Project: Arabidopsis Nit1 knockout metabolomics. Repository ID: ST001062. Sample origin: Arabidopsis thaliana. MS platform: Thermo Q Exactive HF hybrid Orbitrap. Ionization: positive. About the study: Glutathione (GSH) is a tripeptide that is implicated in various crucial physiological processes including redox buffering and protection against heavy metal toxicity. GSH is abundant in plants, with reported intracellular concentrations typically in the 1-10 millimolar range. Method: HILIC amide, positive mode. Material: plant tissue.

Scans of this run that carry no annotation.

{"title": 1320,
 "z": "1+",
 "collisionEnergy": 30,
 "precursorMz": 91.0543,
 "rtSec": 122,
 "peak_list": {"65.0388": 16,"91.0543": 100}}

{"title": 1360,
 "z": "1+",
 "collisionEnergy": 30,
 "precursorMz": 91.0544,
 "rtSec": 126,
 "peak_list": {"65.0388": 16,"91.0544": 100}}

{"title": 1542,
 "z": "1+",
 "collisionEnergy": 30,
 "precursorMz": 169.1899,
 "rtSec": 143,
 "peak_list": {"59.0495": 9,"101.0598": 100,"169.1898": 70}}

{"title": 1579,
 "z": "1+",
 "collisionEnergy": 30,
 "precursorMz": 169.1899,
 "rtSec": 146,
 "peak_list": {"59.0495": 9,"101.0599": 100,"169.1899": 71}}

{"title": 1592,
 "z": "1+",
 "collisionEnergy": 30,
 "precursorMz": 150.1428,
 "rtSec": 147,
 "peak_list": {"60.0811": 8,"91.0692": 100,"150.1428": 28}}

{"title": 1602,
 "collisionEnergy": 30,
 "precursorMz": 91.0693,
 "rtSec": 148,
 "peak_list": {"65.0388": 2,"91.0693": 100}}

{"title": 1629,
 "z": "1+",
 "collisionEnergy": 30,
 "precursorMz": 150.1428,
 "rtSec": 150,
 "peak_list": {"60.0811": 9,"91.0693": 100,"150.1429": 29}}

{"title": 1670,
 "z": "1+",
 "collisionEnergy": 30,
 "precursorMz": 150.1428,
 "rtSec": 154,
 "peak_list": {"60.0811": 9,"91.0693": 100,"150.1429": 28}}

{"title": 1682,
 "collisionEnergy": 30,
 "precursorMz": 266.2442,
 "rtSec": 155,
 "peak_list": {"102.1278": 100}}

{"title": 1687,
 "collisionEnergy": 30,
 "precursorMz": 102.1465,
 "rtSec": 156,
 "peak_list": {"58.0655": 41,"72.0809": 17,"74.0965": 100}}

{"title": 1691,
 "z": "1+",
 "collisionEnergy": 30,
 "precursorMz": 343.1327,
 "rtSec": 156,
 "peak_list": {"130.0653": 100}}

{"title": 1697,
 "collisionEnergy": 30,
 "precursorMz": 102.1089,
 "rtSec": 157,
 "peak_list": {"58.0655": 38,"72.0809": 19,"74.0965": 100}}

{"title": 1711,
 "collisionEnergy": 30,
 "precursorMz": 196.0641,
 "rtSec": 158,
 "peak_list": {"81.0701": 4,"84.0446": 7,"95.0857": 5,"100.0757": 7,"196.0642": 100}}

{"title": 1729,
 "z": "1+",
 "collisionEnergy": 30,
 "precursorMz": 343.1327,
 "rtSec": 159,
 "peak_list": {"130.0653": 100}}

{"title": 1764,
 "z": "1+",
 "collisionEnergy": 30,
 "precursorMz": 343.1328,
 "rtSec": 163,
 "peak_list": {"130.0653": 100}}

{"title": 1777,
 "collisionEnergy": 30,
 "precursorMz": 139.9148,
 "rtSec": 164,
 "peak_list": {"70.0652": 100,"85.9836": 91}}

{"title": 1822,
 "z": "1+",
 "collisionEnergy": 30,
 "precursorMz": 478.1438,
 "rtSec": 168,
 "peak_list": {"316.0906": 100,"478.1436": 17}}

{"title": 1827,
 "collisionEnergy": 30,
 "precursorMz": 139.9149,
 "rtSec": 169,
 "peak_list": {"54.0561": 89,"65.7917": 97,"123.7633": 100}}

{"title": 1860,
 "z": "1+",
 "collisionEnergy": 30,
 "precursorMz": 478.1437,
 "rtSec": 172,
 "peak_list": {"316.0905": 100,"478.1433": 29}}

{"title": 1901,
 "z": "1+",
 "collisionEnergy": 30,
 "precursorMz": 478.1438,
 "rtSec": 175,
 "peak_list": {"316.0906": 100,"478.1437": 21}}

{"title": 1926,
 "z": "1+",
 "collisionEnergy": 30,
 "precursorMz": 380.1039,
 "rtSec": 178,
 "peak_list": {"203.0276": 8,"218.0511": 100}}

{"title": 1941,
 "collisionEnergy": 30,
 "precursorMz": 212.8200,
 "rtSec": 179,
 "peak_list": {"130.0647": 100,"140.9989": 84,"176.0861": 69}}

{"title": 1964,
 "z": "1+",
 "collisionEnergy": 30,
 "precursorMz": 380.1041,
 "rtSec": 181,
 "peak_list": {"203.0275": 9,"218.0511": 100}}

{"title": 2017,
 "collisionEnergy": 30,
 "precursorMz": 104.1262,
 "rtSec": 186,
 "peak_list": {"58.0654": 9,"60.0811": 100}}

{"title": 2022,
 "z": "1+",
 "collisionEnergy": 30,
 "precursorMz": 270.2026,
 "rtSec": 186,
 "peak_list": {"104.1071": 100}}

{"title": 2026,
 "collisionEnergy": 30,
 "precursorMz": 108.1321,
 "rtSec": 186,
 "peak_list": {"58.0655": 2,"59.0734": 1,"60.0811": 12,"61.0874": 8,"108.1322": 100}}

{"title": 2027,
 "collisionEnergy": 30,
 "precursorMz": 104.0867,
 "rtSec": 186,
 "peak_list": {"58.0655": 9,"60.0811": 100}}

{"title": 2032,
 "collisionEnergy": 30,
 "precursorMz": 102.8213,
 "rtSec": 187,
 "peak_list": {"52.9517": 14,"61.0108": 100}}

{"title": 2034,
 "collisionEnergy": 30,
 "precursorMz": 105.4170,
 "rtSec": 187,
 "peak_list": {"58.0654": 7,"59.0688": 7,"60.0811": 70,"61.0844": 100}}

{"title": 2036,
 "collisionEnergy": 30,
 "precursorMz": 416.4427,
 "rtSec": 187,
 "peak_list": {"62.6325": 13,"111.1161": 16,"119.0857": 33,"129.4716": 16,"213.6461": 27,"213.6712": 100,"329.1685": 17}}

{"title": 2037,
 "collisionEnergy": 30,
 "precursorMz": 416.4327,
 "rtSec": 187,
 "peak_list": {"58.7910": 78,"79.8376": 77,"109.1771": 100,"130.1794": 84}}

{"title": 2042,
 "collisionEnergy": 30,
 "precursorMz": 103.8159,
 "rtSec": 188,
 "peak_list": {"58.0655": 8,"60.0811": 100}}

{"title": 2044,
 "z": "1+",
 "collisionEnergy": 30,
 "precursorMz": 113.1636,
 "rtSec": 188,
 "peak_list": {"66.1156": 1,"69.1374": 25,"113.1635": 100}}

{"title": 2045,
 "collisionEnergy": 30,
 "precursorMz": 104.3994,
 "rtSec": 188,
 "peak_list": {"58.0654": 8,"59.0732": 4,"60.0811": 100}}

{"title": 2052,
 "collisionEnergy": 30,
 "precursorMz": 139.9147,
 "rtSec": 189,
 "peak_list": {"116.9723": 100}}

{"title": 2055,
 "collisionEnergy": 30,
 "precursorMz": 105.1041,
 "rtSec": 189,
 "peak_list": {"58.0654": 4,"59.0688": 8,"60.0811": 62,"61.0844": 100}}

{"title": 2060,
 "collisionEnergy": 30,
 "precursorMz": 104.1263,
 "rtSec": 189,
 "peak_list": {"58.0654": 9,"59.0733": 3,"60.0811": 100}}

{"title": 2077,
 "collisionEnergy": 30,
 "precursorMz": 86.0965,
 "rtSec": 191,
 "peak_list": {"69.0701": 7,"86.0965": 100}}

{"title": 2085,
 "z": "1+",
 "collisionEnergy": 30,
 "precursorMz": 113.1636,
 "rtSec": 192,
 "peak_list": {"66.1156": 1,"69.1374": 24,"113.1635": 100}}

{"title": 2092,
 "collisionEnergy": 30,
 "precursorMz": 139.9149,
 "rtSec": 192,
 "peak_list": {"127.8233": 100}}

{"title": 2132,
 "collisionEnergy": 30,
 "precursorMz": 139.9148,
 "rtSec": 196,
 "peak_list": {"140.0339": 21,"140.0708": 13,"140.0822": 100,"140.1068": 15}}

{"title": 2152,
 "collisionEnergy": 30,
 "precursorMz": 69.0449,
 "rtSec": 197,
 "peak_list": {"69.0448": 100}}

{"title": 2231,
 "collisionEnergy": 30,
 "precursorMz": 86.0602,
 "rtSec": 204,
 "peak_list": {"58.0655": 2,"86.0602": 100}}

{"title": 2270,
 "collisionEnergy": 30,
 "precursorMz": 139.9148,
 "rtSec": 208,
 "peak_list": {"70.0652": 8,"96.0639": 22,"116.9721": 5,"122.0435": 100}}

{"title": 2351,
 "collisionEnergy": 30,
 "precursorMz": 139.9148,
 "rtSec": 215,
 "peak_list": {"94.0649": 100,"102.8979": 62,"122.0428": 60,"127.0472": 61,"139.9156": 53}}

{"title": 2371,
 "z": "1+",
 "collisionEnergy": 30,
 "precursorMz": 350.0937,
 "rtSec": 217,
 "peak_list": {"85.0284": 4,"188.0405": 100}}

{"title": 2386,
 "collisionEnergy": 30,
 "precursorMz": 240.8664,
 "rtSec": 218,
 "peak_list": {"139.9148": 100}}

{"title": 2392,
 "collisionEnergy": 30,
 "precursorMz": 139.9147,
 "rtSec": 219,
 "peak_list": {"56.9660": 100,"94.0643": 99}}

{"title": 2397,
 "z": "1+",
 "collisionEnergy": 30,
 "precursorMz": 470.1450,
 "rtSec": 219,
 "peak_list": {"130.0652": 100}}

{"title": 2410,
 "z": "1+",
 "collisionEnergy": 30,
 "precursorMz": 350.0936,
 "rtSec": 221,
 "peak_list": {"85.0284": 3,"188.0405": 100}}

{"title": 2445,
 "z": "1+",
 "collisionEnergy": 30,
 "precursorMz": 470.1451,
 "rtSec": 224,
 "peak_list": {"130.0653": 100,"214.0739": 4}}

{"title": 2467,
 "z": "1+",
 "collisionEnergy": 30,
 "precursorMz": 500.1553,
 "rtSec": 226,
 "peak_list": {"160.0758": 100}}

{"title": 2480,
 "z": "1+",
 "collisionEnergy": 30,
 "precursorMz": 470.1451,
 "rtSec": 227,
 "peak_list": {"130.0652": 100}}

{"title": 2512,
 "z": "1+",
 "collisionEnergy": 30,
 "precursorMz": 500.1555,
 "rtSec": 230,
 "peak_list": {"160.0758": 100}}

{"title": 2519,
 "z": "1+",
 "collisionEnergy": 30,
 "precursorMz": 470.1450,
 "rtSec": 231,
 "peak_list": {"130.0652": 100}}

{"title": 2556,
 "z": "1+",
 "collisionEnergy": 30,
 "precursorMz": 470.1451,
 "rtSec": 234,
 "peak_list": {"130.0653": 100}}

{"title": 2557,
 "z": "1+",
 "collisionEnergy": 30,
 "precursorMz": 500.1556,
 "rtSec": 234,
 "peak_list": {"160.0758": 100}}

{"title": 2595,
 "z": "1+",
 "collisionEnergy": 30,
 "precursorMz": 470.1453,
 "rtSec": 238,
 "peak_list": {"130.0653": 100}}

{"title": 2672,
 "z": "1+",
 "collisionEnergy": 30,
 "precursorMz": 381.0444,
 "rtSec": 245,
 "peak_list": {"57.8900": 1,"176.0708": 2,"202.1151": 2,"219.0577": 8,"381.0446": 100}}

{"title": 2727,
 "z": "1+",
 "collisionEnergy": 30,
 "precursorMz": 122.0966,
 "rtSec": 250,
 "peak_list": {"79.0545": 1,"122.0966": 100}}
